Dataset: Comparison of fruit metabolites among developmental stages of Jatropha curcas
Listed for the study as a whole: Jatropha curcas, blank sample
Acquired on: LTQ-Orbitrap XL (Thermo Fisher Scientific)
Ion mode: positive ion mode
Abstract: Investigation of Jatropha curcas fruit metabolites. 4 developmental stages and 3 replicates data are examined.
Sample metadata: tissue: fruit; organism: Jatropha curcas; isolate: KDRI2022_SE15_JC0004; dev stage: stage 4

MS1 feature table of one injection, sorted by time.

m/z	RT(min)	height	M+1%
134.987	5.13	1.3e5	-
149.953	5.13	1.3e5	-
328.321	5.13	1.1e5	21
132.004	5.13	9.9e4	-
255.232	5.13	8.5e4	-
607.265	5.13	6.5e4	-
131.052	5.13	5.6e4	-
382.029	5.13	5.3e4	-
235.187	5.13	5.0e4	-
199.030	5.13	4.8e4	-
267.268	5.13	4.7e4	-
162.071	5.13	4.5e4	-
551.352	5.16	9.5e4	69
237.187	5.16	6.4e4	-
834.408	5.16	6.4e4	64
134.064	5.16	6.2e4	-
257.124	5.16	5.1e4	-
236.178	5.16	5.0e4	-
220.129	5.16	4.8e4	-
553.260	5.16	4.4e4	-
171.149	5.19	4.0e5	9
540.613	5.19	2.9e5	74
177.034	5.19	2.8e5	11
379.039	5.19	2.7e5	9
1146.755	5.19	2.4e5	76
391.285	5.19	2.1e5	27
1101.697	5.19	2.0e5	67
130.086	5.19	1.8e5	-
1123.679	5.19	1.1e5	58
1118.724	5.19	8.7e4	64
218.061	5.19	8.2e4	-
201.008	5.19	7.7e4	-
163.133	5.19	7.5e4	-
545.944	5.19	5.7e4	81
127.039	5.19	5.5e4	-
469.354	5.19	5.1e4	36
179.013	5.19	5.0e4	-
342.300	5.19	4.7e4	-
249.206	5.19	4.4e4	-
145.068	5.19	4.4e4	-
116.071	5.22	2.5e5	-
115.087	5.22	2.1e5	-
309.166	5.22	8.6e4	-
176.032	5.22	7.1e4	-
204.027	5.22	6.7e4	-
145.050	5.22	6.5e4	-
199.181	5.22	6.3e4	-
119.107	5.22	5.5e4	-
166.036	5.22	5.3e4	-
143.040	5.22	4.8e4	-
284.267	5.22	4.7e4	-
282.022	5.22	4.6e4	-
341.003	5.25	4.8e5	-
221.024	5.25	3.2e5	-
818.413	5.25	2.1e5	74
130.008	5.25	1.8e5	-
234.181	5.25	1.1e5	-
308.001	5.25	7.5e4	-
208.191	5.25	6.7e4	-
235.176	5.25	6.5e4	-
262.050	5.25	5.6e4	-
378.959	5.28	4.4e5	-
829.393	5.28	2.0e5	73
178.977	5.28	6.6e4	-
429.241	5.31	2.0e5	23
416.915	5.31	1.7e5	-
146.165	5.31	1.0e5	-
320.866	5.31	9.2e4	-
223.025	5.31	8.7e4	-
236.905	5.31	7.3e4	-
209.009	5.31	7.2e4	-
171.053	5.31	6.0e4	-
185.069	5.31	4.6e4	-
228.909	5.31	4.4e4	-
647.237	5.35	1.7e5	26
848.372	5.35	7.2e4	126
335.199	5.35	4.9e4	-
548.688	5.37	4.8e5	-
214.841	5.37	4.8e5	-
364.791	5.37	4.4e5	-
196.869	5.37	4.2e5	-
280.830	5.37	3.3e5	-
448.753	5.37	3.1e5	-
382.764	5.37	3.1e5	-
298.802	5.37	2.9e5	-
532.714	5.37	2.9e5	-
632.650	5.37	2.9e5	-
616.676	5.37	2.3e5	-
716.611	5.37	2.3e5	-
550.686	5.37	2.2e5	-
466.725	5.37	2.2e5	-
634.648	5.37	1.8e5	-
700.637	5.37	1.7e5	-
784.599	5.37	1.6e5	-
718.609	5.37	1.5e5	-
321.219	5.37	1.4e5	25
802.571	5.37	1.3e5	-
868.561	5.37	1.3e5	-
122.922	5.37	1.2e5	-
534.712	5.37	1.2e5	-
618.674	5.37	1.2e5	-
786.597	5.37	1.1e5	-
952.523	5.37	1.1e5	-
870.559	5.37	1.0e5	-
450.751	5.37	9.3e4	-
201.089	5.37	9.1e4	-
852.587	5.37	6.3e4	-
287.162	5.37	6.0e4	-
684.664	5.37	5.6e4	-
189.053	5.37	4.5e4	-
800.573	5.40	1.9e5	-
886.533	5.40	1.1e5	-
706.645	5.40	8.9e4	-
954.520	5.40	8.8e4	-
748.626	5.40	7.9e4	-
630.671	5.40	7.6e4	-
832.590	5.40	7.4e4	-
917.550	5.40	5.7e4	-
621.688	5.40	5.6e4	-
664.665	5.40	5.6e4	-
875.570	5.40	5.0e4	-
698.658	5.40	4.9e4	-
428.821	5.40	4.8e4	-
747.627	5.40	4.6e4	-
426.823	5.43	1.4e5	-
342.861	5.43	1.1e5	-
122.919	5.43	7.2e4	-
157.063	5.43	7.2e4	-
596.744	5.43	5.5e4	-
512.782	5.43	5.4e4	-
653.700	5.43	4.9e4	-
862.605	5.46	5.0e5	26
787.629	5.46	2.6e5	53
744.649	5.46	2.2e5	-
1032.526	5.46	2.2e5	-
1030.528	5.46	1.8e5	50
510.784	5.46	1.8e5	-
192.910	5.46	1.7e5	-
786.630	5.46	1.6e5	-
703.668	5.46	1.6e5	67
678.707	5.46	1.5e5	-
762.669	5.46	1.4e5	-
702.668	5.46	1.3e5	-
737.661	5.46	1.3e5	40
258.900	5.46	1.3e5	-
594.746	5.46	1.3e5	-
846.631	5.46	1.2e5	-
821.623	5.46	1.2e5	67
930.592	5.46	1.1e5	-
1116.488	5.46	1.1e5	-
660.688	5.46	1.0e5	-
1039.515	5.46	9.9e4	84
1114.490	5.46	9.1e4	54
764.667	5.46	8.7e4	-
848.629	5.46	8.2e4	-
1014.554	5.46	7.9e4	-
736.662	5.46	7.9e4	-
209.105	5.46	7.7e4	-
820.624	5.46	7.6e4	-
932.590	5.46	7.5e4	-
680.705	5.46	7.1e4	-
950.562	5.46	7.0e4	-
698.677	5.46	6.8e4	-
897.598	5.46	5.9e4	-
1016.552	5.46	5.6e4	-
746.150	5.46	5.6e4	-
1284.413	5.46	5.5e4	-
1073.508	5.46	5.4e4	-
1165.457	5.46	5.1e4	82
1200.450	5.46	5.1e4	-
1080.496	5.46	4.5e4	-
946.566	5.48	3.6e5	37
829.610	5.48	2.5e5	72
745.649	5.48	2.2e5	60
871.591	5.48	2.1e5	79
882.574	5.48	1.6e5	-
921.559	5.48	1.6e5	-
828.611	5.48	1.5e5	-
912.573	5.48	1.3e5	-
836.598	5.48	1.2e5	-
870.592	5.48	1.2e5	-
905.585	5.48	9.7e4	86
782.639	5.48	9.3e4	-
954.554	5.48	9.0e4	-
661.687	5.48	9.0e4	-
989.547	5.48	8.7e4	80
996.534	5.48	8.7e4	-
904.586	5.48	7.1e4	-
1034.525	5.48	7.1e4	-
1081.496	5.48	6.7e4	87
122.931	5.48	6.6e4	-
530.754	5.48	6.5e4	-
614.716	5.48	5.7e4	-
1216.424	5.48	5.6e4	-
914.619	5.48	5.6e4	-
754.137	5.48	5.1e4	71
1098.515	5.48	5.1e4	-
914.073	5.48	4.8e4	-
956.055	5.48	4.8e4	74
446.793	5.48	4.5e4	-
830.112	5.48	4.5e4	78
1124.476	5.48	4.4e4	-
712.156	5.48	4.2e4	-
962.541	5.51	4.6e5	39
1046.502	5.51	2.2e5	48
837.597	5.51	2.1e5	75
752.636	5.51	1.8e5	-
913.572	5.51	1.8e5	72
714.651	5.51	1.8e5	-
955.553	5.51	1.7e5	67
966.537	5.51	1.4e5	-
122.929	5.51	1.4e5	-
669.674	5.51	1.4e5	58
997.534	5.51	1.2e5	-
1132.462	5.51	1.1e5	-
1005.521	5.51	1.1e5	85
206.881	5.51	1.0e5	-
920.560	5.51	9.9e4	-
1050.499	5.51	9.2e4	-
668.675	5.51	9.0e4	-
410.986	5.51	7.6e4	-
788.131	5.51	6.3e4	-
290.838	5.51	6.2e4	-
122.918	5.51	6.1e4	-
880.080	5.51	6.1e4	-
1004.522	5.51	5.4e4	-
206.896	5.51	5.1e4	-
1089.482	5.51	5.0e4	89
290.863	5.51	4.4e4	-
546.728	5.53	3.9e5	-
753.635	5.53	3.3e5	54
336.949	5.53	2.9e5	-
630.690	5.53	2.0e5	-
798.612	5.53	2.0e5	-
290.853	5.53	2.0e5	-
292.851	5.53	1.8e5	-
922.558	5.53	1.5e5	-
374.905	5.53	1.4e5	-
542.828	5.53	1.3e5	-
290.856	5.53	1.2e5	-
342.107	5.53	9.6e4	-
1130.464	5.53	9.4e4	-
122.920	5.53	8.8e4	-
710.752	5.53	8.4e4	-
796.118	5.53	7.0e4	62
380.063	5.53	6.6e4	-
418.019	5.53	6.2e4	-
304.151	5.53	6.0e4	-
711.158	5.53	5.2e4	-
548.726	5.53	4.7e4	-
1134.462	5.53	4.4e4	-
756.619	5.56	1.4e5	45
122.920	5.56	1.3e5	-
924.542	5.56	1.3e5	-
293.849	5.56	1.2e5	-
840.581	5.56	9.0e4	83
874.571	5.56	8.3e4	-
883.561	5.56	8.1e4	39
640.668	5.56	7.7e4	55
733.616	5.56	5.7e4	-
501.980	5.56	4.4e4	-
206.877	5.56	4.3e4	-
364.801	5.59	3.8e5	-
280.840	5.59	3.3e5	-
448.763	5.59	3.1e5	-
196.878	5.59	2.9e5	-
886.543	5.59	2.6e5	-
616.686	5.59	2.4e5	-
532.724	5.59	2.3e5	-
970.505	5.59	1.9e5	-
700.648	5.59	1.6e5	-
784.610	5.59	1.4e5	-
384.772	5.59	1.4e5	-
1054.466	5.59	1.3e5	-
1052.468	5.59	1.2e5	-
706.614	5.59	1.2e5	-
618.684	5.59	1.1e5	-
790.579	5.59	1.1e5	-
702.645	5.59	1.0e5	-
838.539	5.59	8.2e4	-
786.608	5.59	8.1e4	-
751.616	5.59	7.3e4	-
622.689	5.59	7.2e4	-
622.650	5.59	6.9e4	-
1138.428	5.59	6.7e4	-
877.557	5.59	6.2e4	-
835.578	5.59	6.2e4	-
715.637	5.59	6.1e4	-
176.894	5.61	4.8e5	-
800.584	5.61	4.4e5	-
802.582	5.61	3.7e5	-
884.545	5.61	3.1e5	-
600.670	5.61	2.6e5	-
418.731	5.61	2.2e5	-
968.507	5.61	2.0e5	-
630.676	5.61	1.7e5	55
534.723	5.61	1.2e5	-
300.810	5.61	1.2e5	-
468.733	5.61	1.1e5	-
590.679	5.61	1.1e5	-
552.694	5.61	1.1e5	-
450.761	5.61	1.1e5	-
648.655	5.61	8.8e4	-
420.729	5.61	8.2e4	-
122.932	5.61	6.0e4	-
672.657	5.61	5.5e4	-
691.635	5.61	4.6e4	-
294.844	5.64	4.0e5	-
210.883	5.64	1.8e5	-
206.890	5.64	1.8e5	-
126.921	5.64	1.7e5	-
206.891	5.64	1.4e5	-
168.930	5.64	1.3e5	-
370.747	5.64	1.2e5	-
624.678	5.66	4.9e5	-
708.640	5.66	3.6e5	-
700.627	5.66	2.9e5	-
792.602	5.66	2.5e5	-
710.638	5.66	2.0e5	-
536.701	5.66	1.8e5	-
794.600	5.66	1.7e5	-
608.635	5.66	1.2e5	-
860.520	5.66	1.2e5	-
454.708	5.66	1.1e5	-
286.785	5.66	1.0e5	-
606.636	5.66	9.5e4	-
122.921	5.66	9.0e4	-
690.598	5.66	8.9e4	-
440.781	5.66	7.3e4	-
372.744	5.66	6.7e4	-
714.605	5.66	6.6e4	-
456.706	5.66	6.5e4	-
122.933	5.66	4.5e4	-
458.754	5.69	3.4e5	-
542.715	5.69	3.1e5	-
270.790	5.69	2.3e5	-
246.182	5.69	2.2e5	-
116.891	5.69	1.3e5	-
692.596	5.69	9.7e4	-
546.683	5.69	7.0e4	-
462.721	5.69	5.7e4	-
424.765	5.69	5.5e4	-
302.988	5.72	4.4e5	-
102.091	5.72	3.7e5	-
188.897	5.72	1.3e5	-
175.119	5.72	1.2e5	-
208.867	5.72	6.1e4	-
626.679	5.75	3.1e5	-
340.803	5.75	3.0e5	-
882.582	5.75	2.1e5	-
628.678	5.75	1.2e5	-
150.941	5.75	1.2e5	-
790.607	5.75	1.1e5	-
166.918	5.75	1.0e5	-
316.848	5.75	9.9e4	-
210.971	5.75	7.5e4	-
364.830	5.75	6.3e4	-
179.983	5.75	5.7e4	-
217.938	5.75	5.6e4	-
336.924	5.78	4.7e5	-
375.864	5.78	3.6e5	-
503.815	5.78	2.7e5	-
468.755	5.78	2.6e5	-
596.706	5.78	2.4e5	-
280.868	5.78	1.7e5	-
221.025	5.78	1.5e5	-
558.750	5.78	1.4e5	-
173.015	5.78	1.1e5	-
408.819	5.78	9.8e4	-
166.911	5.78	9.6e4	-
470.753	5.78	9.5e4	-
134.064	5.78	9.4e4	-
338.922	5.78	8.0e4	-
342.801	5.78	6.7e4	-
142.027	5.78	6.6e4	-
446.775	5.78	5.8e4	-
302.847	5.80	4.7e5	-
430.799	5.80	3.0e5	-
209.957	5.80	1.8e5	-
339.906	5.80	1.4e5	-
150.076	5.80	1.3e5	-
473.841	5.80	1.1e5	-
304.845	5.80	1.0e5	-
277.140	5.80	7.9e4	-
188.067	5.80	7.8e4	-
242.912	5.80	7.7e4	-
306.950	5.80	7.4e4	-
175.090	5.80	6.7e4	-
323.910	5.80	4.5e4	-
304.150	5.80	4.5e4	-
345.890	5.83	4.1e5	-
171.149	5.83	2.9e5	11
310.829	5.83	2.7e5	-
184.073	5.83	2.6e5	-
307.934	5.83	2.3e5	-
156.042	5.83	1.8e5	-
172.001	5.83	1.7e5	-
350.940	5.83	1.6e5	-
298.993	5.83	1.4e5	-
829.394	5.83	1.3e5	61
